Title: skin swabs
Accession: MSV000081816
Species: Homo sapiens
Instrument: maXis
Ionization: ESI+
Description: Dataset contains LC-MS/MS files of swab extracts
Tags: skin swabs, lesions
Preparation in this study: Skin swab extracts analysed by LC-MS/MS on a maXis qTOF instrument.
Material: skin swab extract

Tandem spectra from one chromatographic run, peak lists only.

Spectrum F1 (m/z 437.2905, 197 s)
strong (>30%): 133.087 202.052 283.174 435.216
medium (5-30%): 87.044 89.058 89.081 95.051 103.034 124.995 175.099 203.000 211.039 219.122 221.104 233.068 233.187 259.106 279.126 289.158 302.117 309.188 346.206 346.980 391.004 393.222 417.142 418.264

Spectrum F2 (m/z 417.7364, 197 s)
strong (>30%): 89.059 175.093 176.143 177.107 177.125 193.045 199.071 204.071 212.142 213.012 228.120 238.084 242.090 245.192 259.078 287.148 302.139 310.202 335.162 347.197 348.201 367.174 375.153 375.181 383.137 398.076 400.188 416.194

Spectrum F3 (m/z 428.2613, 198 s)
strong (>30%): 133.086 177.113
medium (5-30%): 89.061 102.066 103.041 155.100 178.114 199.125 221.140 243.150 309.203
weak (<5%): 87.044 90.062 124.082 161.116 175.093 219.127 222.139 237.137 265.159 421.752 428.260

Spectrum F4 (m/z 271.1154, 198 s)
strong (>30%): 271.114
medium (5-30%): 135.120 168.134 207.121 208.135 225.109 231.073 235.169 237.146 237.218 253.160 255.173 255.232 269.225
weak (<5%): 188.830

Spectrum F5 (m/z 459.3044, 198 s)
strong (>30%): 89.059 133.084 138.030 177.118 221.140 442.267 450.787
medium (5-30%): 89.080 206.808 220.128 228.100 229.132 230.883 255.155 265.169 272.171 310.188 330.404 331.711 360.963 382.243 404.995 428.291 429.261 441.247 448.242 451.783 459.307

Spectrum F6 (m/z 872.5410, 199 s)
strong (>30%): 872.538
medium (5-30%): 133.085 177.111 221.138 855.525 856.516 869.456 870.473
weak (<5%): 87.042 89.070 115.076 198.114 218.936 241.131 262.162 291.151 294.091 358.037 377.176 396.145 453.270 485.751 504.805 595.259 613.817 803.715 847.563 870.415

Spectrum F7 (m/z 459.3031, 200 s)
strong (>30%): 177.115 457.229 457.736
medium (5-30%): 89.063 103.040 132.100 133.088 139.041 178.118 191.091 197.070 205.160 221.141 247.087 248.064 253.114 254.147 256.172 268.935 280.152 379.125 390.113 390.996 420.274 425.132 425.223 438.108 442.182

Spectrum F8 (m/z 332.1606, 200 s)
strong (>30%): 314.157 332.158
medium (5-30%): 99.078 121.032 142.939 149.072 172.034 186.106 212.080 221.132 229.049 242.089 243.157 248.131 251.132 272.927 285.205 288.172 297.117 299.076 314.949 316.150 317.109 318.806 330.198
weak (<5%): 195.133 259.000 260.235

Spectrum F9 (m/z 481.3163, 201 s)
strong (>30%): 133.087 221.135 266.171 473.299 473.798
medium (5-30%): 89.064 125.060 134.090 176.100 177.114 179.112 194.110 210.120 215.106 215.152 221.161 250.824 267.171 267.197 339.717 353.210 420.692 421.283 435.201 450.785 459.893 461.152 472.801

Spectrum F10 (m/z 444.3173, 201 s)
strong (>30%): 89.061 221.128 427.282 439.495 444.311
medium (5-30%): 85.032 89.087 99.089 103.040 111.046 117.092 129.091 132.058 133.086 144.076 162.093 177.111 219.123 222.128 233.058 301.086 365.273 409.093 423.129 427.023 427.212 435.760 436.762

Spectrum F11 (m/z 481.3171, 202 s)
strong (>30%): 89.059 133.085 177.116 221.137 479.242 479.750
medium (5-30%): 87.049 103.039 157.057 161.115 161.132 173.079 175.095 204.067 207.163 223.058 228.120 229.118 236.147 279.117 291.177 353.227 441.269 456.145 472.798 473.315 476.240 478.261

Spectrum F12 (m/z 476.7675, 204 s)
strong (>30%): 193.049 237.074
medium (5-30%): 89.060 131.068 133.085 149.023 163.118 177.118 194.056 194.093 238.071 245.108 261.091 263.149 264.165 272.109 281.106 313.123 367.123 377.211 389.220 393.148 399.269 409.199 428.260 434.990 459.254 474.290

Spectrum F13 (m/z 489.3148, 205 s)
strong (>30%): 89.061 103.039 133.085 177.113 193.050 237.074 471.316 475.217 483.284
medium (5-30%): 149.027 175.094 178.116 207.119 221.138 235.159 239.153 243.146 281.099 287.180 353.207 398.240 442.277 472.786 473.301 480.803 481.306 483.784 489.315

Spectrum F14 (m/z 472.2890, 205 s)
strong (>30%): 89.060 133.086 177.111 193.050 221.141 222.144 237.075
medium (5-30%): 103.039 131.069 144.069 161.119 188.127 191.091 199.108 199.122 217.078 265.162 267.171 268.236 281.104 283.173 322.676 327.208 330.913 369.250 388.215 413.114 455.247

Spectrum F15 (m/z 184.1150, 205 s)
strong (>30%): 83.930 113.968 141.958 156.139 159.970 166.133 184.117
medium (5-30%): 97.967 127.095 143.099 145.103 164.978
weak (<5%): 114.148

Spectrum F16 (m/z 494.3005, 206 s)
strong (>30%): 89.060 133.086 177.112
medium (5-30%): 90.064 134.089 155.101 175.100 193.048 195.121 199.126 221.138 237.078 238.077 243.151 265.168 309.189 326.131 327.197 475.217 487.790 492.256
weak (<5%): 117.090 220.141

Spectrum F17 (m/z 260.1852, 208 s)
strong (>30%): 260.182
medium (5-30%): 130.107 188.124 197.174 242.086

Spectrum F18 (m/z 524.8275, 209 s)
strong (>30%): 89.061 133.086 177.110 221.140
medium (5-30%): 91.066 102.066 103.039 103.074 130.083 134.088 136.088 166.089 193.038 199.116 232.129 239.151 243.148 244.157 265.160 283.110 327.214 353.219 371.223 396.209 397.242 486.582 522.251 523.271

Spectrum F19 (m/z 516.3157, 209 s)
strong (>30%): 89.059 133.085 177.111 193.047 243.151
medium (5-30%): 113.062 115.073 121.033 131.071 131.087 134.089 160.988 191.126 199.128 221.139 237.077 265.150 266.164 281.101 283.176 288.181 309.190 325.123 327.198 333.060 362.008 497.272 501.258

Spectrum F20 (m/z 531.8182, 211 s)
strong (>30%): 103.039 133.088 193.051
medium (5-30%): 89.057 103.077 117.092 131.067 157.092 163.095 177.111 209.090 232.120 239.149 279.196 287.069 293.980 305.158 321.217 326.218 346.104 356.200 398.244 418.272 438.255 440.158 476.293 515.335 516.398

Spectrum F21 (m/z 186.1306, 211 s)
strong (>30%): 117.931 127.096 145.106 151.114 163.118 186.133
medium (5-30%): 123.112 158.902 169.122

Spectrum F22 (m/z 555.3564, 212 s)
strong (>30%): 89.061 103.042 133.085 177.114
medium (5-30%): 87.048 113.063 115.091 175.094 207.120 232.136 243.151 303.186 309.195 327.194 353.219 363.149 416.651 437.209 450.279 474.039 529.821 531.672 538.317 547.334 549.324 552.802 553.235 555.352

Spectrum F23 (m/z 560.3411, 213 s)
strong (>30%): 89.060 133.086 177.112 221.138
medium (5-30%): 117.090 131.072 134.087 155.099 175.094 193.048 199.125 219.130 237.079 243.146 265.164 287.182 309.188 353.212 397.244 553.836
weak (<5%): 87.044 318.210 459.299 485.296 530.332

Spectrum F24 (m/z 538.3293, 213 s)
strong (>30%): 87.035 89.059 103.040 133.086 134.067 148.067 164.101 177.110 191.069 221.138 228.119 289.194 355.233 380.137 415.213 503.278
medium (5-30%): 175.094 231.102 237.078 237.126 243.148 252.263 258.119 334.051 346.700 377.185 432.949 498.476

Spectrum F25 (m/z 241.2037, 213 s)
strong (>30%): 241.202
medium (5-30%): 110.072 121.077 123.114 125.094 138.125 140.142 185.119 203.064
weak (<5%): 179.985

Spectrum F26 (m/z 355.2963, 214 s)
strong (>30%): 228.117 355.294
medium (5-30%): 99.046 133.065 155.107 167.096 196.117 243.856 252.200 252.227 253.230 262.155 275.202 289.180 308.216 319.903
weak (<5%): 173.910 223.011 249.130 254.811

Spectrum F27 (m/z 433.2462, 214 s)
strong (>30%): 228.121 433.241
medium (5-30%): 128.069 156.024 177.052 228.093 233.066 265.166 331.205 349.066 361.239 373.184 375.211 380.218 388.102 388.141 397.178 413.225 415.028 415.130 416.198 431.170 431.246
weak (<5%): 247.115 289.053

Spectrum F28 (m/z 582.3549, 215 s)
strong (>30%): 89.060 133.086 177.113
medium (5-30%): 103.045 117.090 134.089 155.098 166.101 175.094 178.115 199.123 208.130 219.123 221.133 239.147 243.147 265.166 266.167 281.098 327.209 353.219 371.229 563.274 564.276 572.343 579.329 580.290 582.350

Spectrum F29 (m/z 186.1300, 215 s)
strong (>30%): 145.111 145.953 163.114 167.107 186.130
medium (5-30%): 124.955 127.093 164.145 168.132 181.122
weak (<5%): 120.036

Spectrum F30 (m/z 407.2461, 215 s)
strong (>30%): 89.060 102.066 121.031 131.057 133.084 144.079 152.055 155.106 166.096 170.116 175.093 177.113 178.117 188.098 199.126 221.138 234.084 248.078 262.115 265.121 279.130 301.964 306.157 405.195
medium (5-30%): 270.172 276.166 347.138 373.226

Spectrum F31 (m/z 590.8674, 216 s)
strong (>30%): 103.042 133.084 177.111 221.134 589.294
medium (5-30%): 80.053 89.060 103.074 118.052 124.079 175.092 207.116 235.117 265.162 295.682 319.155 327.162 329.042 353.716 364.709 458.288 465.265 473.927 477.251 516.834 565.965 568.870 584.363

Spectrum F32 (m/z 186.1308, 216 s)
strong (>30%): 89.042 99.063 127.097 145.105 163.117 186.130
medium (5-30%): 97.975 101.057 128.096 144.082 145.924 163.938

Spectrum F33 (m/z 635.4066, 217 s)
strong (>30%): 635.406
medium (5-30%): 87.052 89.061 133.084 157.045 159.104 177.112 183.114 191.091 198.118 205.034 239.154 274.174 327.221 328.246 342.097 366.025 426.768 471.273 485.027 521.189 550.284 569.126 576.395 587.123 606.816 618.384 627.415

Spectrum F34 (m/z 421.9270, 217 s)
strong (>30%): 89.061 133.084 177.111 221.138
medium (5-30%): 124.080 144.075 146.093 147.101 160.101 166.094 182.058 199.093 199.118 204.068 205.089 211.126 232.131 237.147 243.154 257.817 273.130 303.112 323.844 328.169 353.215 413.244 416.233 418.227

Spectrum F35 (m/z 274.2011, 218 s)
strong (>30%): 188.125 274.201
medium (5-30%): 113.062 126.091 128.952 148.002 152.107 154.989 170.118 195.148 219.137 239.131 257.239
weak (<5%): 143.033 144.131 151.034 158.117 182.991 188.059 189.942 255.229

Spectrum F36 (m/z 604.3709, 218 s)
strong (>30%): 133.087 175.105 177.112 221.139 459.282
medium (5-30%): 89.059 90.064 124.082 148.102 155.098 183.145 199.127 212.135 243.152 249.169 263.090 263.146 267.142 269.008 287.181 339.151 369.143 398.177 400.269 455.093 577.575 584.401 598.373

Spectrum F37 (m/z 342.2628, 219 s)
strong (>30%): 342.265
medium (5-30%): 117.090 123.109 140.140 179.001 195.106 223.128 228.118 231.134 285.292 295.188 297.200 307.147 314.665 323.205 324.218 327.179 340.234
weak (<5%): 140.154 165.087 281.153 321.036

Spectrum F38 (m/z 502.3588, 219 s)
strong (>30%): 147.098 178.115 228.126 485.327 486.331 500.352 502.352
medium (5-30%): 101.056 102.066 103.076 133.083 159.043 195.137 202.042 262.944 263.183 277.183 296.184 298.182 329.085 329.171 349.179 378.038 401.218 469.872 487.340 493.307 500.037

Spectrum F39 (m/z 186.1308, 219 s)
strong (>30%): 127.093 145.106 163.115 186.130
medium (5-30%): 128.093 140.069 145.947 167.105 181.122
weak (<5%): 123.142

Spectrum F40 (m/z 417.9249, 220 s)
strong (>30%): 133.087 177.113 202.063 212.145
medium (5-30%): 89.057 95.088 131.061 146.080 155.101 164.095 185.156 199.123 207.128 237.113 243.161 260.175 291.187 300.203 319.189 349.182 355.226 364.297 375.205 375.233 377.237 378.241 400.262 402.898

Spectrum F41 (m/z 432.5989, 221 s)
strong (>30%): 89.059 133.084 155.098 177.115 228.120
medium (5-30%): 87.069 90.061 133.108 134.086 142.937 146.095 175.100 176.118 178.116 221.140 229.127 239.148 265.168 267.967 287.167 291.326 355.243 387.187 389.190 397.243 401.217 415.268 430.340

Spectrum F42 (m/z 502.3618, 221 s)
strong (>30%): 87.041 102.065 133.084 147.102 177.107 191.121 229.133 351.234 400.225 427.309 445.363 485.332 486.340 496.249 502.358
medium (5-30%): 216.117 217.118 219.158 221.182 305.172 319.206 352.234 362.116 369.246 447.217 459.280 467.230 485.246

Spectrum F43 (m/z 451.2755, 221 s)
strong (>30%): 89.060 133.085 177.111
medium (5-30%): 102.069 117.091 124.082 131.070 155.097 178.116 199.121 210.115 221.138 243.150 265.162 309.198 353.220 397.237
weak (<5%): 87.044 142.092 224.154 239.147 287.684 333.203 415.245 432.173

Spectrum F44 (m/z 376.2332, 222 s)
strong (>30%): 188.127 358.222 376.233
medium (5-30%): 101.062 160.993 189.129 191.127 193.044 206.140 226.139 270.097 285.081 307.121 339.175 340.243 340.274
weak (<5%): 227.071 229.138 246.161 256.163 277.067

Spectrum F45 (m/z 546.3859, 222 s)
strong (>30%): 529.353 546.380
medium (5-30%): 89.060 113.965 131.069 133.082 162.122 177.112 205.145 219.155 228.131 229.144 249.167 255.124 285.156 313.073 313.178 335.195 340.194 343.186 389.933 451.267 475.166 529.183 531.302 533.291 538.999 544.364

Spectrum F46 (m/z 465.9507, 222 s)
strong (>30%): 89.061 133.085 177.112 221.141
medium (5-30%): 86.100 113.018 117.094 127.151 146.093 155.100 166.079 199.124 210.119 223.150 230.155 237.133 243.150 254.142 265.166 281.167 307.175 331.168 353.217 371.223 397.230 441.279

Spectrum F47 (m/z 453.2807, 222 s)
strong (>30%): 89.060 133.087 177.112
medium (5-30%): 101.062 102.067 103.042 103.052 124.086 131.070 133.130 144.075 145.021 146.086 149.070 175.101 178.110 205.019 205.774 221.140 226.107 232.134 249.105 265.152 276.163 353.209 396.164 441.274 447.261

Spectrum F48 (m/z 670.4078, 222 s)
strong (>30%): 89.061 133.086 177.112 309.194 622.026 623.025 651.312
medium (5-30%): 83.043 199.119 205.150 206.133 208.128 209.088 219.118 221.140 228.119 231.124 237.074 263.150 267.125 353.217 391.230 397.239 461.038 558.007 582.768 637.379 668.346

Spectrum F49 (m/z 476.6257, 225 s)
strong (>30%): 89.060 133.085 177.112
medium (5-30%): 90.064 102.068 124.078 134.092 155.100 168.105 178.116 199.129 219.127 221.137 243.143 265.162 309.191
weak (<5%): 103.042 130.086 459.276 463.297

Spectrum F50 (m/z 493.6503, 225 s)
strong (>30%): 89.060 133.085 177.111 221.138
medium (5-30%): 87.047 102.071 113.036 117.093 124.082 144.078 155.102 166.092 168.107 175.095 188.103 190.123 199.121 210.118 230.152 232.127 243.147 265.162 283.172 284.177 309.189 419.222 437.228 483.947

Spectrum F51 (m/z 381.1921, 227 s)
strong (>30%): 131.066 189.117 191.105 299.159
medium (5-30%): 89.062 124.118 173.077 173.097 181.095 192.112 209.115 217.100 217.192 233.126 235.107 245.894 246.877 265.219 274.195 284.117 287.190 300.901 319.187 335.188 342.065 346.271 364.188 364.259
